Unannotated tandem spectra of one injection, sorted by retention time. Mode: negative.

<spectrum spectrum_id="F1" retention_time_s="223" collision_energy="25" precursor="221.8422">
<mz>88.0624 154.0611 162.8391 221.8420</mz>
<relInt>10.5 10.1 12.5 100.0</relInt>
</spectrum>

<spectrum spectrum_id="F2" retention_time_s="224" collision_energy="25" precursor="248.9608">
<mz>112.9844</mz>
<relInt>100.0</relInt>
</spectrum>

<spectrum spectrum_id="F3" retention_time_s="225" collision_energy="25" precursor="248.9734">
<mz>112.9844 248.9731</mz>
<relInt>0.7 100.0</relInt>
</spectrum>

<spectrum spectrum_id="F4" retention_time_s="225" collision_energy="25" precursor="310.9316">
<mz>84.6804 97.4779 146.9604 149.6550 174.9553</mz>
<relInt>5.8 16.5 9.5 6.5 100.0</relInt>
</spectrum>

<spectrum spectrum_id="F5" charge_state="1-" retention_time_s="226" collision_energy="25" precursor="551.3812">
<mz>98.0207 181.0297 243.8377 257.2211 278.9148 416.9279</mz>
<relInt>68.6 71.7 79.8 77.0 80.3 100.0</relInt>
</spectrum>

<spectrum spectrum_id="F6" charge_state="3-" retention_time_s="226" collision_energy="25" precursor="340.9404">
<mz>97.4808 139.5231 158.9747 222.8407 297.2431 335.0670 572.7677 580.9301 603.8254 958.7166</mz>
<relInt>29.4 25.0 52.1 100.0 51.2 20.8 19.3 68.4 19.9 20.7</relInt>
</spectrum>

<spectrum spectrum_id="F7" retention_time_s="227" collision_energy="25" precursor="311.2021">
<mz>174.9554 226.2811 238.9232 311.1983</mz>
<relInt>100.0 9.1 8.3 71.5</relInt>
</spectrum>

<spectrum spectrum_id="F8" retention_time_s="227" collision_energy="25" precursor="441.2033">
<mz>108.1102 112.9558 174.9556 251.9395 441.2027</mz>
<relInt>14.0 16.1 22.7 15.1 100.0</relInt>
</spectrum>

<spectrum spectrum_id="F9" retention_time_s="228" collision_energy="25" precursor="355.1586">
<mz>94.2517 97.4761 112.6698 116.9271 124.8176 129.5463 187.7802 322.6335 355.1581</mz>
<relInt>9.0 16.5 9.5 47.8 8.9 11.6 9.1 9.8 100.0</relInt>
</spectrum>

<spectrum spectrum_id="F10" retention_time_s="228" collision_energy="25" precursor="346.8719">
<mz>97.4794 140.8419 174.6182 225.4325 248.9730</mz>
<relInt>67.7 49.9 56.0 48.0 100.0</relInt>
</spectrum>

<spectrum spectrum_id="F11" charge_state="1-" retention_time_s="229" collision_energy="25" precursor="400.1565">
<mz>77.9482 99.9243 115.9191 144.9225 288.7134 355.1573</mz>
<relInt>13.4 69.4 65.4 37.3 14.9 100.0</relInt>
</spectrum>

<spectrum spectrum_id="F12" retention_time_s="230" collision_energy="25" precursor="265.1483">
<mz>81.8743 105.8551 252.7343 265.1481</mz>
<relInt>7.8 8.6 8.4 100.0</relInt>
</spectrum>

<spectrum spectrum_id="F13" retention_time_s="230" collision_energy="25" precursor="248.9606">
<mz>112.9844</mz>
<relInt>100.0</relInt>
</spectrum>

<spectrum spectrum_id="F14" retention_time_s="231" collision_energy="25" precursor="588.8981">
<mz>112.9843 132.9530 155.1172 248.9605 339.4078 572.0150</mz>
<relInt>100.0 23.2 28.2 45.4 24.6 29.3</relInt>
</spectrum>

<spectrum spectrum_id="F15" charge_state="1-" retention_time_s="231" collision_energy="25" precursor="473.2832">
<mz>87.7945 97.4797 145.5778 473.2831</mz>
<relInt>6.2 7.7 5.8 100.0</relInt>
</spectrum>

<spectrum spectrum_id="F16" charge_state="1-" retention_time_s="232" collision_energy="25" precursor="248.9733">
<mz>112.9844 248.9731</mz>
<relInt>1.7 100.0</relInt>
</spectrum>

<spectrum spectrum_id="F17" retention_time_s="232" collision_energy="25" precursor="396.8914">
<mz>90.9315 102.9320 146.9224 178.8818 192.9282</mz>
<relInt>17.6 30.0 100.0 11.7 81.5</relInt>
</spectrum>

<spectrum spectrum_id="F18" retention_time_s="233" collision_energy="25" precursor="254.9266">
<mz>78.9572 140.8877 186.9401</mz>
<relInt>9.4 6.1 100.0</relInt>
</spectrum>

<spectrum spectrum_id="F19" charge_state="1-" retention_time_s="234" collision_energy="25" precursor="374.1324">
<mz>99.9240 99.9296 118.8987 135.9014 198.0650 338.1554 374.1322</mz>
<relInt>7.3 2.0 12.3 5.9 2.1 33.6 100.0</relInt>
</spectrum>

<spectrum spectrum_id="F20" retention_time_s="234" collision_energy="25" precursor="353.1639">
<mz>97.9296 98.9378 111.1045 113.9249 114.9328 341.1622 353.1639</mz>
<relInt>9.6 5.9 5.6 5.8 45.1 6.2 100.0</relInt>
</spectrum>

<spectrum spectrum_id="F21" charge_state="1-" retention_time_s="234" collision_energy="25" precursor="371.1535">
<mz>115.9194 132.8700 134.9746 166.9231 338.7159 339.1633 371.1528</mz>
<relInt>14.0 8.8 8.1 16.4 9.1 26.1 100.0</relInt>
</spectrum>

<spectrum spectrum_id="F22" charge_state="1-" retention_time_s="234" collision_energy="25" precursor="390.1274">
<mz>97.4773 106.5640 110.5569 123.6769 153.9142 221.2578 239.6041 355.1573</mz>
<relInt>43.4 22.9 25.2 27.3 22.2 27.4 25.9 100.0</relInt>
</spectrum>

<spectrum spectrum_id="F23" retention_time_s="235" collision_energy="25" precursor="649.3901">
<mz>114.0367 122.0035 229.1339 255.1132 536.8934 580.9407</mz>
<relInt>40.7 24.4 43.0 100.0 26.7 89.1</relInt>
</spectrum>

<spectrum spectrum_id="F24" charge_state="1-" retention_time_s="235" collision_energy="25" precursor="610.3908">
<mz>84.0417 97.8558 102.8556 116.9270 311.2506 355.1582</mz>
<relInt>4.2 4.3 4.0 10.3 4.4 100.0</relInt>
</spectrum>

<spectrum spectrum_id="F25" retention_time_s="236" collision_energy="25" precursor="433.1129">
<mz>83.4219 86.5146 90.2863 97.4778 110.4471 162.8926 242.8201 401.1246</mz>
<relInt>10.8 9.7 10.5 31.4 10.3 12.5 11.0 100.0</relInt>
</spectrum>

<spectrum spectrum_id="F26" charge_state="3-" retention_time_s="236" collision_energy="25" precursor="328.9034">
<mz>90.9314 97.4804 102.9320 146.9223 148.9381 192.9286 253.8748 260.8878 327.3873 580.9447</mz>
<relInt>29.7 12.0 21.0 100.0 13.7 54.4 10.5 12.0 10.9 32.1</relInt>
</spectrum>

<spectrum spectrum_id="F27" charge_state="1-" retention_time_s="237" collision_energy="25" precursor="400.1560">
<mz>99.9244 100.9321 115.9196 116.9270 144.9223 343.1588 355.1587</mz>
<relInt>72.7 33.6 77.1 20.3 42.3 6.5 100.0</relInt>
</spectrum>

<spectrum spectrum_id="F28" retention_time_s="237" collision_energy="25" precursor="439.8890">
<mz>102.9943 125.9625 178.9923 235.9261</mz>
<relInt>26.7 25.4 29.2 100.0</relInt>
</spectrum>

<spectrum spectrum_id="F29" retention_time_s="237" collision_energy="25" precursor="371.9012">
<mz>78.0823 78.9231 145.0066 235.9274 247.2355 284.1665 340.1663</mz>
<relInt>59.4 64.8 53.6 100.0 58.1 57.3 72.2</relInt>
</spectrum>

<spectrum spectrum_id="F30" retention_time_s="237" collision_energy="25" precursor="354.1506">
<mz>97.9298 99.9242 114.9325 150.1649 354.1485</mz>
<relInt>55.6 22.5 24.0 10.9 100.0</relInt>
</spectrum>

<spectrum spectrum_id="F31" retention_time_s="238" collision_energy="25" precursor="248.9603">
<mz>112.9844</mz>
<relInt>100.0</relInt>
</spectrum>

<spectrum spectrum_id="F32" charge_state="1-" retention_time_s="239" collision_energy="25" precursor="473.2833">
<mz>80.6756 97.4766 193.6588 352.2767 473.2821</mz>
<relInt>5.0 17.1 5.5 5.3 100.0</relInt>
</spectrum>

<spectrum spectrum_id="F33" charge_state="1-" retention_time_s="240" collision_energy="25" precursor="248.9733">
<mz>112.9842 248.9731</mz>
<relInt>1.4 100.0</relInt>
</spectrum>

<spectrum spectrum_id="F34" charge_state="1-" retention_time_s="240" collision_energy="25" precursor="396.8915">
<mz>81.0259 90.9313 102.9316 146.9221 192.9288 193.8725 210.0525</mz>
<relInt>12.3 38.9 18.5 79.2 100.0 14.8 14.3</relInt>
</spectrum>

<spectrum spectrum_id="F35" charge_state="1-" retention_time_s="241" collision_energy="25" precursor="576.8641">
<mz>77.7664 86.7640 97.4768 143.2764 194.7294 205.9163 304.9138</mz>
<relInt>77.6 80.4 100.0 78.9 74.9 75.1 98.2</relInt>
</spectrum>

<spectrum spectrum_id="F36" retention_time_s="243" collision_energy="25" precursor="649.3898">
<mz>108.7750 115.4321 124.2469 225.4162 255.1127 438.5844</mz>
<relInt>41.6 47.2 42.3 42.8 100.0 58.5</relInt>
</spectrum>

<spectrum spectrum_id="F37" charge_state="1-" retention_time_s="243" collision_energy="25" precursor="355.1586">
<mz>84.1208 99.9239 100.9321 115.9193 116.9272 311.1687 355.1581</mz>
<relInt>3.0 11.0 4.2 6.4 28.2 4.1 100.0</relInt>
</spectrum>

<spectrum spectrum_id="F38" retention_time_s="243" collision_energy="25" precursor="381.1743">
<mz>99.9246 100.9321 115.9194 116.9273 241.1244 244.8973 250.9180 337.1848 369.1764 381.1739</mz>
<relInt>8.7 4.6 5.8 29.8 1.5 3.3 1.8 3.4 2.6 100.0</relInt>
</spectrum>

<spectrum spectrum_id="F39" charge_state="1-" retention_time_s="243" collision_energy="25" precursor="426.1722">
<mz>99.9242 100.9324 115.9194 144.9226 182.8988 197.7801 208.0206 335.3186 381.1736</mz>
<relInt>84.1 27.5 63.7 24.3 17.3 17.5 18.1 19.7 100.0</relInt>
</spectrum>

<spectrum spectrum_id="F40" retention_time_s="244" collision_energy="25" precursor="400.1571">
<mz>99.9237 115.9193 118.8987 276.0289 351.6566 364.1709</mz>
<relInt>48.4 58.7 91.9 43.3 51.0 100.0</relInt>
</spectrum>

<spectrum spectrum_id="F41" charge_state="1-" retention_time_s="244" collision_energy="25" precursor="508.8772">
<mz>97.0350 174.9558 282.1522 304.9149 321.0933</mz>
<relInt>14.5 41.4 16.8 100.0 17.2</relInt>
</spectrum>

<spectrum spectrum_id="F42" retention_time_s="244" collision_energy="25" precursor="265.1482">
<mz>90.9775 91.0073 97.4776 265.1478</mz>
<relInt>9.0 8.8 12.6 100.0</relInt>
</spectrum>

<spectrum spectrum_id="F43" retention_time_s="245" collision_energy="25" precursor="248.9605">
<mz>112.9843</mz>
<relInt>100.0</relInt>
</spectrum>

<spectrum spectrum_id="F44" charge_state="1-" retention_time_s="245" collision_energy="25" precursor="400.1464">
<mz>99.9242 118.8987 309.8417 364.1694 364.9101 400.1483</mz>
<relInt>27.3 16.1 15.5 32.5 13.4 100.0</relInt>
</spectrum>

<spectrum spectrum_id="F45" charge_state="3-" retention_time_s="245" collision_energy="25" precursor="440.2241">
<mz>85.3199 97.4761 137.2914 155.9514 235.9245 307.2348 440.2225 449.0582 656.5777 946.7050</mz>
<relInt>11.5 12.8 10.2 11.9 17.5 11.3 100.0 13.3 11.1 10.2</relInt>
</spectrum>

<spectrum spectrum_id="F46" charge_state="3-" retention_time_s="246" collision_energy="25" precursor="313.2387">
<mz>75.0066 97.4795 114.9350 138.6326 244.8978 269.2104 313.2367 446.2195 656.3981</mz>
<relInt>97.6 42.5 40.2 22.4 37.8 21.8 100.0 23.5 25.9</relInt>
</spectrum>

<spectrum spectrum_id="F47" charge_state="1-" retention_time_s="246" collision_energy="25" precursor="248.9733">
<mz>112.9843 248.9731</mz>
<relInt>1.2 100.0</relInt>
</spectrum>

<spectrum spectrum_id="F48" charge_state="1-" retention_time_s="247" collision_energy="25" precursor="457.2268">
<mz>99.9238 100.9316 115.9194 116.9277 144.8636 170.8524 172.9541 174.9550 283.2634 338.3849</mz>
<relInt>13.7 27.3 100.0 10.3 7.5 8.1 8.1 15.2 15.4 7.7</relInt>
</spectrum>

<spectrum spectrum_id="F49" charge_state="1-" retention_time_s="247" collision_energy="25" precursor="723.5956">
<mz>116.9997 134.1384 249.7995 283.2642 353.8936 526.8876 723.5947</mz>
<relInt>6.0 5.5 5.9 100.0 6.0 7.7 28.4</relInt>
</spectrum>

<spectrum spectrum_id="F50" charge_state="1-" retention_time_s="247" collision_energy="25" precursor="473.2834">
<mz>84.7269 88.8163 97.4778 143.0426 367.2137 473.2809</mz>
<relInt>7.6 7.7 25.0 7.5 8.6 100.0</relInt>
</spectrum>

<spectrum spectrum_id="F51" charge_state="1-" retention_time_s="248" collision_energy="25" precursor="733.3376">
<mz>84.0446 100.1138 400.8351 457.0927 474.6957</mz>
<relInt>71.5 78.5 84.9 85.7 100.0</relInt>
</spectrum>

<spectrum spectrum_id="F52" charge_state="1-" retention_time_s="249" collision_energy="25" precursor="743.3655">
<mz>159.0838 381.8245 440.8500 580.9416</mz>
<relInt>100.0 13.9 15.4 54.3</relInt>
</spectrum>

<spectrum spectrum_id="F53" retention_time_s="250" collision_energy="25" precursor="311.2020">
<mz>146.9604 149.0968 174.9554 237.2751 256.9007 311.1986</mz>
<relInt>7.2 6.0 100.0 4.1 4.5 51.0</relInt>
</spectrum>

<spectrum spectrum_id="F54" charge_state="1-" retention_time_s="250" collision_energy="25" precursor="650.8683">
<mz>128.8481 174.9556 242.9435 310.9300 396.7846 438.2504</mz>
<relInt>21.1 100.0 95.3 34.5 24.6 27.3</relInt>
</spectrum>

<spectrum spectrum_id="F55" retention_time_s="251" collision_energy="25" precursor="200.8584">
<mz>75.0069 97.0274 99.9241 112.9386 139.1121 157.0864 157.1228 158.8926 183.1027 200.8590</mz>
<relInt>9.6 7.7 17.8 8.6 25.2 9.1 8.4 7.7 13.2 100.0</relInt>
</spectrum>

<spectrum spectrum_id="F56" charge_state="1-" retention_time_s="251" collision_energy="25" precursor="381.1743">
<mz>99.9236 100.9320 115.9191 116.9274 244.8973 287.3521 369.1729 381.1736</mz>
<relInt>10.0 4.8 8.1 32.3 3.6 2.6 3.1 100.0</relInt>
</spectrum>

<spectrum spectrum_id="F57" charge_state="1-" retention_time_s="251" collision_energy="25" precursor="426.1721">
<mz>99.9241 99.9301 115.9191 155.8517 381.1753 415.6637</mz>
<relInt>100.0 26.0 75.6 25.5 83.9 26.2</relInt>
</spectrum>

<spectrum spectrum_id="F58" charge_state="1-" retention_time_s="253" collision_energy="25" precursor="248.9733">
<mz>112.9844 248.9731</mz>
<relInt>1.1 100.0</relInt>
</spectrum>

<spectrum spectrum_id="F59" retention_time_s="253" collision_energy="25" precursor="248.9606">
<mz>112.9844</mz>
<relInt>100.0</relInt>
</spectrum>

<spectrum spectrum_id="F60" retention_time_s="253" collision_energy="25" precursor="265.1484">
<mz>88.0508 94.0741 96.9587 107.8752 219.8463 265.1476</mz>
<relInt>9.9 8.3 10.6 9.3 9.8 100.0</relInt>
</spectrum>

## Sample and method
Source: Homo sapiens
Mass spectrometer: Thermo Q Exactive Orbitrap
Run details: a blank or control run
Study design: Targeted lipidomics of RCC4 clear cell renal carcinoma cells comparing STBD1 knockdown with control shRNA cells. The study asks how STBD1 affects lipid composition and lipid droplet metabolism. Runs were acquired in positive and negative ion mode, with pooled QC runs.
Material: renal cancer cells
Strain: RCC4
Method: negative ion mode
Genotype: control shRNA (shNC)
Extract: methanol-chloroform lipid extraction
Medium: DMEM with 10% fetal bovine serum
Project: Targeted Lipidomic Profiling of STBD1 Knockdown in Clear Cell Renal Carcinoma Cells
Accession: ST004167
